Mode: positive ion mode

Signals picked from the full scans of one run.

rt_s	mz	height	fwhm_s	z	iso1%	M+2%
999	450.412	8.1e0	3	-	-	-
999	646.638	3.3e1	4	-	-	-
999	112.092	2.2e1	4	-	-	-
1000	582.597	3.7e1	3	-	-	-
1000	338.345	3.6e1	11	-	-	-
1000	576.552	3.5e1	3	-	-	-
1000	574.541	2.5e1	8	-	-	-
1000	113.137	1.4e1	3	-	-	-
1000	158.964	8.1e0	5	-	-	-
1000	147.933	6.8e0	6	-	-	-
1000	167.040	3.7e1	4	-	-	-
1000	581.582	2.8e1	5	-	-	-
1000	686.648	2.5e1	7	-	-	-
1000	619.607	2.4e1	4	-	-	-
1000	519.472	1.6e1	5	-	-	-
1000	518.466	1.5e1	5	-	-	-
1001	554.559	3.4e1	7	-	-	-
1001	676.669	3.0e1	5	-	-	-
1001	633.622	2.7e1	9	-	-	-
1001	634.630	3.9e1	5	-	-	-
1001	783.589	2.7e1	4	-	-	-
1001	537.522	1.8e1	3	-	-	-
1001	561.509	1.7e1	7	-	-	-
1001	105.961	1.3e1	4	-	-	-
1002	588.542	3.2e1	7	-	-	-
1002	614.564	2.5e1	5	-	-	-
1002	692.711	2.4e1	3	-	-	-
1002	570.466	1.6e1	3	-	-	-
1002	557.450	9.6e0	5	-	-	-
1002	585.614	9.1e0	4	-	-	-
1002	182.194	2.8e1	10	-	-	-
1002	522.503	2.6e1	5	-	-	-
1002	654.650	2.0e1	5	-	-	-
1002	617.575	1.7e1	4	-	-	-
1002	655.609	1.5e1	5	-	-	-
1003	616.564	2.9e1	6	-	-	-
1003	579.561	3.1e1	6	-	-	-
1003	500.525	1.1e1	6	-	-	-
1003	130.162	5.1e0	8	-	-	-
1004	577.554	3.6e1	5	-	-	-
1004	602.569	3.5e1	6	-	-	-
1004	560.525	2.6e1	4	-	-	-
1004	649.659	2.5e1	5	-	-	-
1004	662.662	3.7e1	13	-	-	-
1004	644.607	2.9e1	8	-	-	-
1004	526.427	1.5e1	7	-	-	-
1004	105.956	1.3e1	6	-	-	-
1004	477.408	9.1e0	7	-	-	-
1005	576.544	3.1e1	3	-	-	-
1005	561.519	2.5e1	7	-	-	-
1005	571.498	1.7e1	4	-	-	-
1005	124.086	1.2e1	4	-	-	-
1005	593.453	1.1e1	4	-	-	-
1005	472.506	8.0e0	5	-	-	-
1005	590.564	3.5e1	4	-	-	-
1005	621.605	3.2e1	9	-	-	-
1005	678.672	2.8e1	8	-	-	-
1005	589.547	2.2e1	7	-	-	-
1005	599.531	2.1e1	5	-	-	-
1005	250.182	1.8e1	3	-	-	-
1005	532.482	1.6e1	4	-	-	-
1005	521.478	1.5e1	7	-	-	-
1005	171.153	1.1e1	4	-	-	-
1005	517.450	1.0e1	3	-	-	-
1006	664.660	3.1e1	7	-	-	-
1006	642.601	2.8e1	7	-	-	-
1006	478.438	1.1e1	5	-	-	-
1006	656.612	1.7e1	3	-	-	-
1006	464.411	1.2e1	9	-	-	-
1006	171.147	1.0e1	4	-	-	-
1006	575.417	8.8e0	5	-	-	-
1006	199.185	8.1e0	6	-	-	-
1007	686.657	2.1e1	5	-	-	-
1007	586.531	2.1e1	4	-	-	-
1007	705.694	1.7e1	4	-	-	-
1007	506.469	1.5e1	5	-	-	-
1007	157.088	1.3e1	5	-	-	-
1007	527.432	1.3e1	4	-	-	-
1007	102.073	6.1e0	3	-	-	-
1007	548.521	3.2e1	6	-	-	-
1007	563.528	2.3e1	3	-	-	-
1007	533.474	1.9e1	3	-	-	-
1007	229.151	1.0e1	5	-	-	-
1007	477.429	1.0e1	4	-	-	-
1008	624.640	4.3e1	3	-	-	-
1008	676.662	3.3e1	3	-	-	-
1008	540.544	3.1e1	4	-	-	-
1008	524.522	2.8e1	4	-	-	-
1008	581.574	2.8e1	7	-	-	-
1008	684.646	1.4e1	3	-	-	-
1008	724.681	1.1e1	4	-	-	-
1008	399.321	1.0e1	4	-	-	-
1008	414.269	3.4e1	4	-	-	-
1008	674.649	3.0e1	2	-	-	-
1008	549.507	2.3e1	3	-	-	-
1008	706.710	2.0e1	5	-	-	-
1008	250.180	1.5e1	5	-	-	-
1008	469.445	8.1e0	4	-	-	-
1008	695.771	7.1e0	5	-	-	-
1009	406.325	2.4e1	3	-	-	-
1009	663.661	1.7e1	7	-	-	-
1009	673.653	1.6e1	4	-	-	-
1009	149.930	8.1e0	4	-	-	-
1009	516.444	6.9e0	3	-	-	-
1009	576.545	4.4e1	8	-	-	-
1009	538.540	3.2e1	5	-	-	-
1009	259.154	1.3e1	6	-	-	-
1009	694.729	1.2e1	3	-	-	-
1009	141.961	6.1e0	6	-	-	-
1010	660.638	3.2e1	4	-	-	-
1010	616.595	2.9e1	3	-	-	-
1010	541.445	1.6e1	7	-	-	-
1010	185.119	1.0e1	6	-	-	-
1010	539.535	2.6e1	6	-	-	-
1010	217.106	2.5e1	9	-	-	-
1010	103.961	2.1e1	4	-	-	-
1010	542.551	1.7e1	4	-	-	-
1010	715.658	1.6e1	4	-	-	-
1010	519.475	1.4e1	5	-	-	-
1010	744.688	1.2e1	6	-	-	-
1010	488.391	8.1e0	5	-	-	-
1011	564.551	4.3e1	8	-	-	-
1011	632.623	3.7e1	4	-	-	-
1011	579.567	3.0e1	3	-	-	-
1011	103.958	2.2e1	14	-	-	-
1011	392.297	2.0e1	4	-	-	-
1011	659.627	2.0e1	5	-	-	-
1011	613.534	1.5e1	5	-	-	-
1011	504.450	1.4e1	5	-	-	-
1011	543.457	1.1e1	5	-	-	-
1011	279.157	7.1e0	3	-	-	-
1011	663.450	6.6e0	7	-	-	-
1011	604.578	3.8e1	11	-	-	-
1011	554.554	3.8e1	5	-	-	-
1011	704.695	3.3e1	4	-	-	-
1011	569.595	1.8e1	7	-	-	-
1011	712.677	1.1e1	4	-	-	-
1012	580.574	4.3e1	8	-	-	-
1012	538.532	4.1e1	7	-	-	-
1012	646.625	4.1e1	8	-	-	-
1012	628.569	2.4e1	3	-	-	-
1012	102.087	1.9e1	6	-	-	-
1012	733.756	1.2e1	4	-	-	-
1012	593.575	2.8e1	8	-	-	-
1012	686.641	2.5e1	7	-	-	-
1012	619.598	2.4e1	14	-	-	-
1012	561.516	2.2e1	3	-	-	-
1012	557.469	1.5e1	4	-	-	-
1012	511.499	1.5e1	7	-	-	-
1012	528.568	1.3e1	3	-	-	-
1012	756.727	1.1e1	5	-	-	-
1012	721.575	1.0e1	3	-	-	-
1013	622.623	4.4e1	5	-	-	-
1013	526.537	3.4e1	12	-	-	-
1013	649.646	2.7e1	13	-	-	-
1013	586.542	2.4e1	6	-	-	-
1013	537.505	2.1e1	4	-	-	-
1013	584.515	2.1e1	5	-	-	-
1013	535.491	1.9e1	3	-	-	-
1013	513.522	8.1e0	6	-	-	-
1014	136.025	2.5e1	5	-	-	-
1014	675.663	2.2e1	3	-	-	-
1014	510.517	1.9e1	4	-	-	-
1014	451.397	1.1e1	3	-	-	-
1014	630.604	3.5e1	3	-	-	-
1014	616.579	3.1e1	5	-	-	-
1014	508.488	2.4e1	6	-	-	-
1014	688.670	2.1e1	4	-	-	-
1014	539.545	1.8e1	2	-	-	-
1014	487.385	1.5e1	6	-	-	-
1015	568.579	4.1e1	22	-	-	-
1015	589.549	2.6e1	6	-	-	-
1015	503.437	1.1e1	5	-	-	-
1015	553.438	8.5e0	3	-	-	-
1015	602.558	3.4e1	2	-	-	-
1015	273.173	3.2e1	5	-	-	-
1015	660.650	2.9e1	6	-	-	-
1015	595.594	2.8e1	5	-	-	-
1015	587.520	2.7e1	8	-	-	-
1015	571.474	2.3e1	9	-	-	-
1015	533.484	2.2e1	4	-	-	-
1015	642.611	2.0e1	4	-	-	-
1015	557.509	1.8e1	5	-	-	-
1015	625.548	1.2e1	6	-	-	-
1016	618.594	4.6e1	7	-	-	-
1016	562.531	3.5e1	6	-	-	-
1016	605.569	3.4e1	8	-	-	-
1016	551.537	2.8e1	8	-	-	-
1016	591.571	2.6e1	6	-	-	-
1016	706.712	2.0e1	6	-	-	-
1016	494.460	1.7e1	5	-	-	-
1016	480.453	1.4e1	3	-	-	-
1016	590.569	3.4e1	10	-	-	-
1016	273.168	2.4e1	6	-	-	-
1016	541.556	1.4e1	5	-	-	-
1017	522.510	3.1e1	8	-	-	-
1017	603.569	2.4e1	3	-	-	-
1017	575.525	2.3e1	6	-	-	-
1017	555.581	2.2e1	10	-	-	-
1017	629.582	2.0e1	6	-	-	-
